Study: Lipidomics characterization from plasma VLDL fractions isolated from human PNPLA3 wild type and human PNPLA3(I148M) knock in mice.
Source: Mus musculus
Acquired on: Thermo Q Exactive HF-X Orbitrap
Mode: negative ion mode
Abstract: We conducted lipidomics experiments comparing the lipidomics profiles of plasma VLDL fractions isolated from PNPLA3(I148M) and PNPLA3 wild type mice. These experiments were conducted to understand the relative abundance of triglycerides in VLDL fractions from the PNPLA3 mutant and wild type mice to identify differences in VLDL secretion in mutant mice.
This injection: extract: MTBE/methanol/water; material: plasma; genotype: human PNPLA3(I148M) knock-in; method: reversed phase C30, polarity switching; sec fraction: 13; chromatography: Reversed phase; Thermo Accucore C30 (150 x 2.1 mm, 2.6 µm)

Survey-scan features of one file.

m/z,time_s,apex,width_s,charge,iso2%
346.997,211,4.9e4,21,-,-
634.881,212,7.4e4,22,-,-
590.898,212,5.2e4,33,-,-
356.888,212,4.9e4,7,-,-
728.437,214,1.1e5,12,-,-
616.870,214,7.5e4,38,-,-
272.051,214,6.5e4,5,-,-
227.028,214,6.2e4,47,-,-
348.858,217,7.0e4,29,-,-
540.924,217,5.7e4,18,-,-
350.271,218,2.0e5,9,1,-
506.872,219,7.0e4,39,-,-
204.957,219,6.0e4,31,-,-
458.895,222,7.9e4,40,-,-
658.821,222,6.6e4,27,-,-
304.915,222,6.2e4,66,-,-
225.007,224,1.1e5,82,-,-
226.801,224,6.3e4,50,-,-
260.916,224,5.6e4,8,-,-
602.854,225,5.7e4,6,-,-
390.822,225,8.4e4,24,-,-
362.876,225,7.4e4,8,-,-
472.911,225,5.2e4,28,-,-
680.415,230,1.6e5,17,1,-
249.214,230,7.5e4,22,-,-
590.898,230,5.0e4,9,-,-
248.730,231,1.1e5,34,-,-
249.964,232,6.3e4,16,-,-
353.955,233,5.5e4,15,-,-
248.945,234,2.2e5,30,-,-
208.073,234,5.8e4,19,-,-
571.894,234,5.7e4,17,-,-
242.177,234,5.7e4,14,-,-
346.997,235,5.8e4,11,-,-
514.894,236,5.9e4,11,-,-
288.937,236,5.0e4,9,-,-
229.037,237,6.1e4,13,-,-
508.894,237,6.1e4,15,-,-
369.879,239,2.0e5,216,-,-
272.899,239,6.7e4,22,-,-
540.923,239,5.3e4,20,-,-
250.160,241,5.4e4,4,-,-
247.795,241,5.4e4,28,-,-
294.954,242,5.0e4,5,-,-
248.828,243,7.1e4,46,-,-
490.859,243,6.5e4,14,-,-
561.879,243,5.6e4,26,-,-
438.808,244,5.9e4,8,-,-
460.892,244,5.2e4,17,-,-
356.889,245,5.7e4,27,-,-
316.096,245,5.5e4,21,-,-
486.952,246,6.8e4,46,-,-
229.037,246,5.7e4,4,-,-
250.981,247,6.4e4,57,-,-
362.876,247,6.1e4,29,-,-
235.919,247,5.9e4,14,-,-
236.930,248,1.3e5,13,-,-
634.881,249,5.0e4,18,-,-
204.957,250,6.4e4,17,-,-
227.028,250,5.3e4,27,-,-
248.940,251,2.1e5,9,-,-
638.813,251,7.3e4,37,-,-
244.055,252,5.6e4,14,-,-
249.002,253,1.7e5,9,-,-
504.878,253,4.9e4,16,-,-
209.926,254,6.8e4,7,-,-
239.903,255,7.6e4,21,-,-
229.037,255,5.5e4,5,-,-
616.870,256,7.1e4,19,-,-
472.912,256,5.6e4,25,-,-
490.859,256,5.4e4,12,-,-
338.271,258,1.8e5,8,-,-
212.965,258,6.6e4,32,-,-
514.894,260,4.9e4,18,-,-
503.907,261,5.3e4,5,-,-
245.989,263,5.0e4,7,-,-
248.941,264,1.9e5,7,-,-
339.905,264,1.9e5,258,-,-
249.002,264,1.7e5,7,-,-
534.867,264,6.1e4,26,-,-
522.910,264,6.1e4,37,-,-
242.177,265,5.9e4,20,-,-
470.913,265,5.6e4,19,-,-
205.839,266,2.2e5,3,-,-
236.930,266,1.7e5,4,-,-
250.981,266,8.4e4,17,-,-
224.895,266,4.9e4,17,-,-
426.886,266,8.3e4,43,-,-
390.822,266,7.7e4,49,-,-
227.028,266,6.2e4,21,-,-
616.870,266,6.1e4,11,-,-
248.949,267,1.5e5,21,-,-
229.037,267,5.6e4,6,-,-
248.945,270,1.9e5,8,-,-
249.007,270,1.8e5,9,-,-
658.820,270,6.5e4,14,-,-
204.957,270,5.6e4,11,-,-
225.006,271,1.0e5,34,-,-
249.118,272,6.9e4,97,-,-
250.161,272,6.9e4,13,-,-
247.795,272,5.8e4,7,-,-
284.943,274,5.8e4,6,-,-
326.270,274,1.3e5,9,-,-
304.915,274,5.9e4,8,-,-
573.892,275,6.9e4,8,-,-
224.895,276,5.5e4,12,-,-
312.921,276,5.3e4,10,-,-
209.927,276,5.2e4,6,-,-
534.932,277,6.6e4,129,-,-
486.952,277,6.5e4,29,-,-
226.801,277,5.6e4,5,-,-
262.990,277,5.1e4,17,-,-
359.903,278,5.2e4,4,-,-
576.883,279,7.7e4,32,-,-
460.893,279,6.1e4,4,-,-
249.006,280,2.1e5,4,-,-
248.945,280,1.9e5,5,-,-
554.940,280,5.7e4,14,-,-
204.957,281,7.3e4,7,-,-
492.856,281,7.2e4,21,-,-
424.889,282,1.7e5,82,-,-
362.876,282,7.3e4,9,-,-
658.820,282,5.1e4,7,-,-
294.954,283,5.1e4,11,-,-
212.979,284,6.4e4,135,-,-
357.091,284,6.0e4,6,-,-
225.001,284,9.2e4,8,-,-
226.801,286,5.5e4,6,-,-
249.002,287,1.8e5,10,-,-
480.961,287,5.9e4,20,-,-
540.924,288,7.4e4,57,-,-
356.889,288,6.3e4,9,-,-
638.814,288,6.2e4,5,-,-
481.923,288,5.6e4,6,-,-
504.877,288,5.4e4,24,-,-
242.177,289,6.1e4,16,-,-
348.858,290,6.7e4,18,-,-
219.098,290,5.9e4,42,-,-
239.903,290,5.0e4,18,-,-
598.923,290,4.9e4,5,-,-
325.185,291,6.5e4,83,-,-
522.910,291,5.9e4,19,-,-
438.808,292,5.3e4,16,-,-
357.091,293,6.0e4,11,-,-
248.830,293,7.2e4,20,-,-
250.161,293,6.5e4,44,-,-
239.067,294,6.0e4,8,-,-
666.845,294,5.6e4,6,-,-
472.911,295,6.1e4,16,-,-
376.068,295,5.6e4,23,-,-
494.853,296,5.9e4,12,-,-
371.119,296,5.6e4,15,-,-
247.105,296,5.4e4,10,-,-
249.040,298,1.2e5,6,-,-
230.956,298,7.8e4,25,-,-
480.961,298,5.7e4,10,-,-
506.872,298,5.4e4,18,-,-
225.004,299,1.1e5,31,-,-
844.948,299,8.3e4,89,-,-
634.881,300,6.3e4,29,-,-
503.908,300,5.4e4,6,-,-
219.099,300,5.3e4,12,-,-
227.028,301,7.1e4,16,-,-
522.910,301,6.1e4,20,-,-
458.895,303,9.8e4,50,-,-
348.857,303,5.6e4,5,-,-
572.821,303,5.2e4,19,-,-
438.808,304,5.6e4,7,-,-
248.939,305,1.9e5,5,-,-
490.859,305,7.7e4,103,-,-
356.914,305,6.1e4,7,-,-
248.828,305,6.0e4,10,-,-
222.898,306,8.0e4,5,-,-
638.813,306,5.8e4,31,-,-
284.943,306,5.6e4,15,-,-
508.893,307,6.6e4,91,-,-
470.913,307,5.3e4,8,-,-
249.052,308,1.3e5,4,-,-
621.868,308,5.0e4,25,-,-
556.871,310,7.9e4,16,-,-
249.118,310,7.5e4,22,-,-
492.856,310,6.8e4,25,-,-
235.919,310,5.4e4,9,-,-
249.006,311,2.2e5,24,-,-
242.177,311,6.8e4,11,-,-
348.857,311,6.6e4,5,-,-
230.042,312,5.2e4,14,-,-
357.091,313,6.1e4,18,-,-
212.979,313,7.1e4,46,-,-
224.803,313,6.2e4,15,-,-
272.051,313,5.2e4,13,-,-
356.914,314,6.3e4,8,-,-
480.961,314,5.6e4,42,-,-
600.920,315,6.8e4,7,-,-
219.098,317,6.5e4,23,-,-
632.883,317,6.2e4,20,-,-
285.909,317,6.1e4,26,-,-
249.219,318,5.4e4,6,-,-
460.892,318,5.4e4,15,-,-
222.898,319,5.9e4,16,-,-
